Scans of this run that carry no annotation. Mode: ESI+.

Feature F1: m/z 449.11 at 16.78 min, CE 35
287.12 100
288.11 15

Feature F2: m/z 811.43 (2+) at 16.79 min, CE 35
736.66 100
679.88 29
680.54 28
1164.60 16
737.47 16
793.36 12
665.97 12
1165.59 11
788.60 11
723.15 10

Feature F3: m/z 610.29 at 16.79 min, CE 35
397.32 100
448.26 96
577.36 29
398.32 26
449.31 23
195.20 16
365.29 16
436.23 13
368.23 12
578.32 10

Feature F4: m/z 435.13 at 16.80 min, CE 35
417.02 100
389.19 53
390.15 15
418.00 13
297.18 9
407.26 4
399.18 4

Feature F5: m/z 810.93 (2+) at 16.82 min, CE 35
736.61 100
680.05 64
737.62 23
1164.56 20
788.18 19
666.10 19
1165.59 14
680.98 12
723.10 12
722.37 10

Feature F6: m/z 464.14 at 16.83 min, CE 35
428.99 100
199.16 59
392.99 57
446.70 57
289.07 49
410.84 44
248.93 28
231.12 18
223.07 18
181.25 13

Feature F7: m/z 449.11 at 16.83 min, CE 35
287.15 100
288.14 14

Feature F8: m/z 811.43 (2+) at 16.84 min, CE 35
736.69 100
680.12 55
737.57 19
788.14 17
666.15 16
722.63 15
1164.56 13
1165.60 12
681.09 12
1221.64 8

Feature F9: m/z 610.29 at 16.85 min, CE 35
397.30 100
448.30 95
577.27 24
449.24 23
398.29 23
365.25 13
436.25 13
195.11 13
396.55 12
368.24 11

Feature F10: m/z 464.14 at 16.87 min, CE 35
429.08 100
392.98 65
199.14 57
446.65 56
289.10 53
410.88 53
249.00 34
230.91 30
223.08 17
428.46 17

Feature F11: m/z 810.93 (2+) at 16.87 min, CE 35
736.35 100
737.10 90
679.82 60
680.56 55
1164.62 34
788.09 26
722.63 25
1165.62 22
666.57 19
665.80 19

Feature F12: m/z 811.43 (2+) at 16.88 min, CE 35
736.63 100
680.09 67
737.62 22
1164.52 16
722.52 15
1165.70 14
665.99 14
788.62 13
787.88 10
1065.50 9

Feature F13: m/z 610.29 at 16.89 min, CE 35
448.22 100
397.34 95
449.24 24
577.35 23
398.37 22
195.14 15
365.24 14
436.22 13
396.51 11
368.20 10

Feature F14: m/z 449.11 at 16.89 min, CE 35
287.11 100
288.13 14

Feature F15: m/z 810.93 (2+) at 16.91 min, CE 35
736.62 100
680.15 50
737.62 20
1164.53 18
666.14 17
1165.56 11
1221.66 10
787.87 10
722.43 9
681.06 9

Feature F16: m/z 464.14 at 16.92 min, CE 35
428.98 100
393.05 58
199.14 53
446.74 52
289.13 46
410.93 31
249.08 20
231.09 15
223.11 12
181.24 12

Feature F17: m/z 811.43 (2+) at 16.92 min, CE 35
737.12 100
736.36 95
680.60 67
679.81 52
1164.56 30
666.11 27
1165.49 23
722.66 19
788.56 18
1065.50 14

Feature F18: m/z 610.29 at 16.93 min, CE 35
397.31 100
448.24 99
577.31 30
398.31 25
449.21 24
195.14 17
365.24 15
436.17 14
368.26 11
578.38 9

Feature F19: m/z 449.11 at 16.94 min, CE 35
287.17 100
288.25 14

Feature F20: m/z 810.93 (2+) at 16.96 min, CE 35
736.62 100
680.58 33
679.85 32
737.58 18
1164.61 15
665.92 12
788.65 11
1165.59 11
1221.60 10
722.42 9

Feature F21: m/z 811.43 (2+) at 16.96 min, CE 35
736.65 100
680.07 55
737.52 24
1164.60 20
666.14 16
788.11 13
723.21 13
681.00 10
1165.59 9
722.37 9

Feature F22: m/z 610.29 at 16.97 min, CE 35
448.30 100
397.30 95
398.31 24
449.31 23
577.31 23
195.08 17
436.22 13
365.32 11
368.26 11
236.23 9

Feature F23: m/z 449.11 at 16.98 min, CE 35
287.12 100
288.22 14

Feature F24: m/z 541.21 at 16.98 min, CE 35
204.05 100
491.42 26
509.81 21
525.78 12
186.13 10
204.91 7
168.07 5
524.80 4
498.07 4
338.04 4

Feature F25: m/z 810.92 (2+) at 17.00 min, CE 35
736.64 100
680.08 56
737.57 20
1164.55 20
666.16 19
788.11 15
722.74 14
1165.58 11
1065.53 10
681.10 9

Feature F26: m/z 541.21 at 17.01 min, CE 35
204.05 100
491.50 17
186.18 9
497.98 9
509.66 9
205.19 7
482.27 5
167.94 5
338.16 4
526.15 4

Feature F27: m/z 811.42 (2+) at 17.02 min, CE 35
737.07 100
736.39 92
680.60 54
679.79 41
1164.52 26
788.10 25
722.63 22
1165.55 21
1065.54 17
665.87 16

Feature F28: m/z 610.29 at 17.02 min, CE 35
448.26 100
397.30 96
449.25 26
577.26 25
398.34 25
195.08 19
436.17 16
368.15 13
365.21 12
396.41 11

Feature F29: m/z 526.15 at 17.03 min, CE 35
397.08 100
193.10 27
398.10 18
437.17 15
361.19 11
360.20 8
175.93 7
508.35 6
379.04 6
507.01 6

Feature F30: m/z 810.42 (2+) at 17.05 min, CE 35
736.39 100
737.08 98
679.82 60
680.61 54
1164.54 29
1165.61 22
665.91 21
723.14 20
788.55 18
787.86 18

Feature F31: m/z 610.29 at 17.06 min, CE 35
397.27 100
448.25 90
577.33 25
449.26 24
398.28 24
195.22 15
436.21 12
365.21 11
368.19 11
578.41 9

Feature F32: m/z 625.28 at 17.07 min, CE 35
607.38 100
413.23 58
608.29 35
395.27 22
593.32 17
414.34 10
195.24 6
381.23 6
411.45 5
396.35 5

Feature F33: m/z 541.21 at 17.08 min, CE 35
204.19 100
509.68 83
491.20 71
491.86 56
525.55 47
497.89 33
498.56 29
482.23 23
456.29 20
510.35 18

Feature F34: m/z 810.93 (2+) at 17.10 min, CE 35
736.61 100
680.16 58
1164.62 21
737.60 20
788.11 17
666.17 15
722.52 13
1165.67 12
681.10 10
1065.52 9

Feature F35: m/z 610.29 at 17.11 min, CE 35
397.20 100
448.24 99
398.32 26
449.26 24
577.29 22
436.18 14
195.09 14
365.32 11
368.29 11
578.27 9

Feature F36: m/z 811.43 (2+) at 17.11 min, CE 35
737.09 100
736.39 83
679.85 63
680.68 56
1164.62 34
788.08 30
722.65 22
665.87 18
1165.67 14
728.09 13

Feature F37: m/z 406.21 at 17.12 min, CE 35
209.13 100
388.02 9
191.18 6
131.11 5
370.07 3

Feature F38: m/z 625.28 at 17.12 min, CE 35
607.37 100
413.31 44
608.39 26
395.30 17
593.30 13
414.41 11
381.27 10
411.28 6
396.35 6
382.43 3

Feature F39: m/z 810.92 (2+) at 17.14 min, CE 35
736.67 100
680.10 61
1164.54 20
737.59 19
666.07 18
788.21 18
722.60 14
1065.46 11
681.19 11
1165.56 10

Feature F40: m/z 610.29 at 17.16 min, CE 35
397.28 100
448.27 95
398.25 26
449.36 24
577.35 21
195.14 17
436.28 13
365.18 11
578.37 10
236.24 8

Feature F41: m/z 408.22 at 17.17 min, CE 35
372.69 100
193.08 77
390.39 23
210.20 17
211.19 17
209.33 16
391.20 15
372.03 12
371.37 7
389.23 7

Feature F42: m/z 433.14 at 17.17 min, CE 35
127.07 100
411.19 9
289.07 7
163.06 6
270.68 5
128.03 5
144.89 5
306.90 4
249.09 4
416.88 4

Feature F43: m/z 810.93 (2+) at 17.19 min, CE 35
736.65 100
680.10 57
737.62 21
1164.61 18
666.16 15
722.64 15
788.63 10
793.23 9
787.86 9
1165.56 9

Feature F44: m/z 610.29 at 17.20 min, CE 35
448.24 100
397.31 90
398.34 28
449.26 25
577.38 19
195.13 17
436.23 16
365.38 12
396.56 11
236.18 10

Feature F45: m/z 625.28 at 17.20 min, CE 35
607.33 100
413.14 58
608.31 33
593.31 17
395.26 17
414.24 15
381.17 7
194.99 7
411.46 7
448.38 5

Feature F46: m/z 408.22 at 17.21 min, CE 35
372.79 100
193.18 75
390.34 45
372.12 41
211.14 38
391.22 26
210.12 15
209.13 13
133.33 9
364.30 9

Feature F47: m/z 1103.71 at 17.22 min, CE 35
665.32 100
666.32 36
1043.49 32
647.32 23
1044.48 22
485.29 18
1083.61 18
892.40 14
1084.59 13
486.25 12

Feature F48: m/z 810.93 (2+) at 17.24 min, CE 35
736.64 100
680.06 57
737.59 20
1164.62 19
788.09 18
666.04 17
722.63 14
681.15 13
1165.51 13
793.22 9

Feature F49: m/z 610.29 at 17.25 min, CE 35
448.28 100
397.23 96
449.25 24
398.24 24
577.30 24
195.08 15
436.28 12
368.31 11
236.19 9
365.26 9

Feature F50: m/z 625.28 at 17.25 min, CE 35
607.35 100
413.31 56
608.45 36
395.41 17
414.38 15
593.34 14
396.29 8
381.21 7
195.16 7
411.49 6

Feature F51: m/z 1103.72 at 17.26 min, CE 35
665.38 100
666.41 31
1043.55 28
1083.64 22
1044.57 18
892.27 12
647.33 12
1084.71 10
485.41 9
607.29 9

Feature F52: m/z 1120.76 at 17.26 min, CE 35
1102.58 100
666.42 54
665.37 35
1101.57 18
1044.39 17
1045.51 13
1084.51 12
893.56 11
633.80 7
667.29 5

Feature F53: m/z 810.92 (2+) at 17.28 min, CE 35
736.68 100
680.08 56
666.12 18
681.05 17
722.71 17
1164.58 17
737.49 16
788.07 14
1165.53 12
1065.64 9

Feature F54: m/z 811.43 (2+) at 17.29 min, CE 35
736.66 100
680.55 40
679.88 32
737.54 20
1164.60 19
788.21 17
722.65 15
1165.63 10
665.93 10
1221.57 8

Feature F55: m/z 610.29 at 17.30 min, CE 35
397.30 100
448.30 99
449.29 26
577.31 23
398.30 22
436.29 16
195.04 15
365.23 14
396.53 11
368.20 10

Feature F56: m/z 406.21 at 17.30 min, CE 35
209.13 100
227.06 13
131.02 8
191.17 5

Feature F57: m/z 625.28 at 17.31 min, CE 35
607.36 100
413.32 49
608.39 28
395.28 17
414.41 12
593.37 11
381.37 9
411.31 7
412.34 4
450.32 4

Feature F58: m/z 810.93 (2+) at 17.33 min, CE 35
736.65 100
679.82 39
680.56 37
1164.61 19
788.01 17
666.13 16
737.46 15
1165.60 11
723.19 9
1221.60 9

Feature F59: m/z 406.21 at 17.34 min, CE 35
209.12 100
227.12 23
131.16 8
191.24 5

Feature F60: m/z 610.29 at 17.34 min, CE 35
397.29 100
448.26 98
398.31 28
577.33 26
449.24 25
195.16 17
436.19 16
365.23 14
578.39 10
236.30 9

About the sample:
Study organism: Glycine max
Instrument: LTQ-FT (Thermo Fisher Scientific)
Sample: cultivar: Tanbakuro; tissue: green seed; organism: Glycine max
Study: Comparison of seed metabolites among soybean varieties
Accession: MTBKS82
